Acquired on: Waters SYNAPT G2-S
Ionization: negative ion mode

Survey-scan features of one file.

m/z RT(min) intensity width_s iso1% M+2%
653.795 12.77 2.8e2 64 - -
394.889 12.77 1.3e2 31 - -
266.934 12.83 4.8e2 80 - -
181.991 12.83 4.6e2 72 - -
599.089 12.83 4.3e2 40 - -
224.998 12.83 2.7e2 99 - -
100.925 12.83 2.5e2 44 - -
165.979 12.83 1.5e2 28 - -
279.162 12.88 1.2e3 25 - -
135.895 12.88 5.2e2 53 - -
292.985 12.88 4.0e2 48 - -
353.213 12.88 2.5e2 44 - -
781.740 12.88 1.9e2 36 - -
758.799 12.88 1.4e2 20 - -
395.129 12.96 5.1e2 36 - -
196.025 12.96 2.7e2 32 - -
369.125 12.96 2.7e2 25 - -
136.892 13.02 1.4e3 129 - -
486.872 13.02 5.3e2 25 - -
726.723 13.02 3.1e2 49 - -
364.859 13.02 2.8e2 25 - -
275.167 13.02 2.5e2 33 - -
321.210 13.10 1.0e3 36 29 -
338.868 13.10 3.0e2 60 - -
510.884 13.10 2.1e2 23 - -
129.976 13.16 1.1e3 41 - -
183.012 13.16 8.9e2 43 - -
516.816 13.16 6.9e2 99 - -
314.168 13.16 6.3e2 40 - -
425.256 13.16 6.2e2 21 - -
447.142 13.16 6.1e2 40 - -
134.061 13.16 3.3e2 117 - -
333.935 13.16 3.2e2 28 - -
125.929 13.16 3.1e2 76 - -
796.709 13.16 3.0e2 80 - -
751.037 13.16 2.8e2 28 - -
583.115 13.16 2.7e2 40 - -
137.893 13.16 2.7e2 48 - -
584.803 13.24 1.2e3 20 - -
736.750 13.24 1.2e3 23 - -
196.947 13.24 1.1e3 112 - -
339.198 13.24 8.0e2 37 - -
515.129 13.24 7.7e2 40 - -
815.773 13.24 6.5e2 15 - -
351.220 13.24 6.1e2 20 - -
558.801 13.24 5.9e2 52 - -
810.752 13.24 4.2e2 12 - -
531.102 13.24 4.0e2 45 - -
237.945 13.24 3.7e2 45 - -
819.025 13.24 3.7e2 25 - -
827.772 13.24 3.3e2 17 - -
615.062 13.24 3.1e2 36 - -
569.840 13.24 2.9e2 28 - -
417.897 13.24 2.8e2 17 - -
803.050 13.24 2.8e2 32 - -
408.850 13.24 2.7e2 20 - -
767.010 13.24 2.4e2 32 - -
735.062 13.24 2.1e2 23 - -
773.795 13.30 1.5e3 15 - -
668.761 13.30 1.1e3 33 - -
806.783 13.30 1.0e3 12 - -
694.773 13.30 1.0e3 23 - -
432.854 13.30 9.7e2 132 - -
537.886 13.30 9.6e2 15 - -
846.719 13.30 9.2e2 12 - -
848.762 13.30 9.2e2 23 - -
401.912 13.30 8.5e2 12 - -
542.827 13.30 7.9e2 15 - -
696.773 13.30 7.6e2 15 - -
418.880 13.30 6.4e2 20 - -
654.788 13.30 5.4e2 15 - -
502.842 13.30 4.9e2 15 - -
794.705 13.30 4.9e2 20 - -
560.796 13.30 4.7e2 37 - -
712.745 13.30 4.5e2 20 - -
836.767 13.30 3.7e2 20 - -
667.077 13.30 3.0e2 43 - -
849.262 13.30 2.5e2 20 - -
458.864 13.36 1.2e3 48 - -
274.884 13.36 4.0e2 48 - -
102.933 13.44 1.3e3 20 - -
146.924 13.44 1.0e3 24 - -
297.152 13.44 4.2e2 28 - -
134.866 13.49 1.8e3 28 - -
132.867 13.49 1.5e3 17 - -
194.905 13.49 1.5e3 36 - -
235.908 13.49 6.0e2 12 - -
258.915 13.49 4.9e2 31 - -
203.936 13.49 3.3e2 31 - -
106.005 13.49 2.0e2 40 - -
164.927 13.57 1.7e3 16 - -
200.881 13.57 1.4e3 23 - -
168.989 13.57 1.4e3 20 - -
261.850 13.57 1.3e3 16 - -
173.871 13.57 1.1e3 25 - -
265.827 13.57 1.0e3 16 - -
345.537 13.57 8.4e2 16 - -
185.885 13.57 8.0e2 33 - -
149.995 13.57 7.8e2 25 - -
184.876 13.57 6.6e2 16 - -
